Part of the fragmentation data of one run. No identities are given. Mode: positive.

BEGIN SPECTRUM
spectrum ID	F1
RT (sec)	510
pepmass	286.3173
        m/z intensidade
-----------------------
    193.051         100
    222.146          95
    284.315          92
    141.165          83
    234.222          77
    268.296          77
    185.039          75
    246.146          75
    226.127          72
    158.958          69
    208.983          69
    237.917          65
    165.058          63
    215.046          62
    227.815          62
    284.285          62
    132.152          58
END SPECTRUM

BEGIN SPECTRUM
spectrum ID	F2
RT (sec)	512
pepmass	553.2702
        m/z intensidade
-----------------------
    299.195         100
    300.198          19
    419.182          11
    551.328          10
    409.167           9
    154.164           9
    184.217           9
    442.285           9
    497.294           8
    215.134           8
    281.143           8
    406.948           8
    133.099           8
    135.060           8
    366.663           8
    550.338           8
    421.195           8
    175.113           7
END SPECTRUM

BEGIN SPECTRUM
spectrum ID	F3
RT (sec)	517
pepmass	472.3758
        m/z intensidade
-----------------------
    200.029         100
    306.248          88
    343.255          88
    217.129          85
    132.961          80
    363.206          78
    299.197          71
    421.219          71
    197.084          68
    193.195          66
    281.126          66
    339.188          66
    405.286          65
    263.039          62
    470.734          62
    266.131          57
    375.291          54
    470.294          54
END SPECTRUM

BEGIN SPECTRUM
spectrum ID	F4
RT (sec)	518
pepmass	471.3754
        m/z intensidade
-----------------------
    468.539         100
    333.204          66
    135.000          63
    236.173          63
    415.171          63
    439.831          63
    200.153          57
    468.354          56
    264.937          55
    429.162          55
    468.284          54
    469.312          53
    191.175          52
    201.174          52
    383.143          51
    202.118          48
    430.076          48
    311.172          47
END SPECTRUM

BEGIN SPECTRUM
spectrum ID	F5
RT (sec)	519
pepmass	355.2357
        m/z intensidade
-----------------------
    353.308         100
    288.922          52
    319.301          43
    308.156          40
    279.194          39
    312.874          36
    197.076          35
    301.219          35
    313.291          33
    332.308          33
    207.069          31
    325.220          31
    309.216          31
    113.074          30
    176.897          29
    279.088          29
     99.057          28
    228.191          28
END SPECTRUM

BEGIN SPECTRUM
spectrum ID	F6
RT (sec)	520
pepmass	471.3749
        m/z intensidade
-----------------------
    177.091         100
    468.537          94
    254.256          43
    352.170          43
    452.358          43
    443.332          42
    249.175          41
    282.911          39
    379.967          38
    469.259          38
    297.122          36
    173.130          34
    338.881          33
    456.342          32
    469.333          32
    135.053          32
    467.717          31
    277.262          29
END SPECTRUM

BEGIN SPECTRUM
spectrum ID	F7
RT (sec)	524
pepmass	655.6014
        m/z intensidade
-----------------------
    339.286         100
    340.287          17
    341.297          17
    221.121          10
    341.182           9
    387.296           9
    182.019           9
    135.081           9
    449.087           9
    333.221           8
    389.222           8
    417.279           8
    252.878           8
    319.221           8
    339.207           8
    400.262           8
    373.201           7
    653.371           7
END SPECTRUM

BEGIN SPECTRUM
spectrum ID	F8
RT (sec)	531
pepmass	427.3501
        m/z intensidade
-----------------------
    288.928         100
    226.950          92
    425.286          55
    287.169          45
    240.089          43
    105.073          40
    337.333          39
    367.236          39
    238.156          36
    358.974          35
    385.192          34
    323.124          33
    171.119          32
    227.122          32
    409.308          32
    282.915          30
    310.867          30
    410.352          29
END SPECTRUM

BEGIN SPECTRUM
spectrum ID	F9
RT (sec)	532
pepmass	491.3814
        m/z intensidade
-----------------------
    489.351         100
    489.317          87
    288.921          72
    289.928          64
    151.149          63
    417.405          59
    488.371          55
    270.314          51
    431.742          49
    473.369          46
    356.915          45
    382.315          44
    488.343          44
    385.857          42
    303.129          41
    352.085          41
    226.949          40
    419.079          40
END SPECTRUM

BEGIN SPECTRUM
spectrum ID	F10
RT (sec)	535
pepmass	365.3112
        m/z intensidade
-----------------------
    158.960         100
    301.216          66
    363.234          62
    362.266          50
    298.238          48
    178.139          47
    228.944          44
    333.210          43
    303.222          42
    347.161          42
    161.093          41
    175.023          41
    227.948          41
    295.252          40
    299.229          40
    147.112          39
    221.050          38
    254.987          37
END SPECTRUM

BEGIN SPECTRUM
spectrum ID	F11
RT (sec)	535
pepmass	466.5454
        m/z intensidade
-----------------------
    333.110         100
    365.302          88
    285.223          82
    215.116          78
    413.851          74
    226.951          72
    434.675          71
    463.300          68
    333.234          66
    398.894          66
    291.162          64
    295.208          64
    434.704          63
    275.076          59
    421.355          58
    354.227          54
    343.259          53
    397.159          53
END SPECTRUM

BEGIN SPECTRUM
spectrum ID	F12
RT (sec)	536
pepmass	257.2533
        m/z intensidade
-----------------------
    103.073         100
    117.091          70
    187.166          60
    153.126          40
    159.135          40
    135.119          39
    123.114          38
     97.100          36
    139.109          35
    115.075          34
    163.145          28
    173.154          28
    141.167          27
    146.124          27
    150.150          26
    167.141          26
    187.192          25
    105.067          23
END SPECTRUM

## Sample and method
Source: Cyanobacteria
Instrument: maXis
Preparation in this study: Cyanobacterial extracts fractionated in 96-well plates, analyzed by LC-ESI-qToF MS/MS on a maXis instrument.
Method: LC-ESI-qToF MS/MS, maXis
Project: Cyanobacteria
Repository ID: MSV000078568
